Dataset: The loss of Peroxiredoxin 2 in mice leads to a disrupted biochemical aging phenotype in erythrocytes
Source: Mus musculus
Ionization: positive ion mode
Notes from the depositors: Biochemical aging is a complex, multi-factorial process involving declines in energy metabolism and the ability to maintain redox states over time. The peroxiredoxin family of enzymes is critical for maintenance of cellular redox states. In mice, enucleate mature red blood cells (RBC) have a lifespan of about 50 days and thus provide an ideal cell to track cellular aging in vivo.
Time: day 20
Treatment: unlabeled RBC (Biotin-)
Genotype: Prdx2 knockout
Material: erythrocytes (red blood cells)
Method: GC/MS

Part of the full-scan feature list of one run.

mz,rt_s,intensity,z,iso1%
186.2,644,1.5e5,-,-
116.0,644,1.4e5,-,-
215.3,644,1.3e5,-,-
140.2,644,1.2e5,-,-
132.1,644,1.2e5,-,-
113.1,644,1.2e5,-,-
145.4,644,1.2e5,-,-
69.1,644,1.2e5,-,-
220.3,644,1.1e5,-,-
71.1,644,1.0e5,-,-
434.2,644,1.0e5,-,-
228.9,644,9.7e4,-,-
329.3,644,9.6e4,-,-
169.1,644,9.4e4,-,-
219.2,644,9.4e4,-,-
58.2,644,8.7e4,-,-
85.1,644,8.6e4,-,-
87.1,644,8.4e4,-,-
57.1,644,8.4e4,-,-
143.1,644,8.4e4,-,-
160.1,644,7.9e4,-,-
56.1,644,7.9e4,-,-
99.0,644,7.8e4,-,-
204.2,644,7.7e4,-,-
70.0,644,7.6e4,-,-
67.0,644,7.0e4,-,-
103.1,644,7.0e4,-,-
97.2,644,6.9e4,-,-
313.4,644,6.7e4,-,-
141.1,644,6.6e4,-,-
151.7,644,6.4e4,-,-
94.2,644,6.4e4,-,-
88.0,644,2.4e5,1,10
102.0,644,1.8e5,-,-
206.7,644,1.8e5,-,-
172.0,644,1.7e5,-,-
112.0,644,1.7e5,-,-
114.2,644,1.4e5,-,-
218.3,644,1.4e5,-,-
142.1,644,1.4e5,-,-
82.0,644,9.9e4,-,-
145.0,644,9.6e4,-,-
139.3,644,8.0e4,-,-
170.4,644,7.0e4,-,-
220.9,644,6.6e4,-,-
205.4,644,6.5e4,-,-
152.4,644,6.5e4,-,-
176.9,644,6.4e4,-,-
209.2,645,1.1e5,-,-
191.1,646,1.9e5,-,-
299.2,646,1.1e5,1,22
221.2,646,8.4e4,-,-
72.5,647,1.5e5,-,-
146.2,647,6.8e4,-,-
147.3,647,2.8e5,-,-
117.2,647,6.6e4,-,-
129.1,647,6.4e4,-,-
55.1,648,7.4e4,-,-
205.4,649,7.1e4,-,-
77.0,649,1.2e5,-,-
206.3,649,9.6e4,-,-
193.2,649,6.8e4,-,-
218.2,650,1.6e5,-,-
206.6,653,1.3e5,-,-
299.3,653,1.1e5,1,28
217.3,653,8.3e4,-,-
117.1,653,6.9e4,-,-
76.1,654,7.2e4,-,-
59.0,655,7.4e4,-,-
281.2,655,1.1e5,1,26
72.6,657,1.1e5,-,-
299.2,657,1.0e5,1,34
69.1,657,6.4e4,-,-
217.2,657,1.0e5,-,-
202.7,659,2.2e5,-,-
177.1,659,1.0e5,-,-
117.1,659,3.2e5,1,12
305.1,659,3.2e5,1,32
216.2,659,2.7e5,-,-
188.5,659,2.4e5,-,-
133.3,659,2.3e5,-,-
231.2,659,2.3e5,1,23
291.2,659,2.3e5,1,18
116.3,659,1.9e5,-,-
145.3,659,1.6e5,-,-
215.2,659,1.6e5,-,-
221.2,659,1.4e5,-,-
200.4,659,1.3e5,-,-
319.2,659,1.3e5,1,33
143.1,659,1.2e5,-,-
220.2,659,1.1e5,-,-
101.0,659,9.7e4,-,-
230.2,659,9.7e4,-,-
89.1,659,9.4e4,-,-
229.2,659,8.1e4,-,-
304.0,659,8.0e4,-,-
345.2,659,7.5e4,-,-
134.1,659,7.5e4,-,-
135.2,659,7.4e4,-,-
157.2,659,7.3e4,-,-
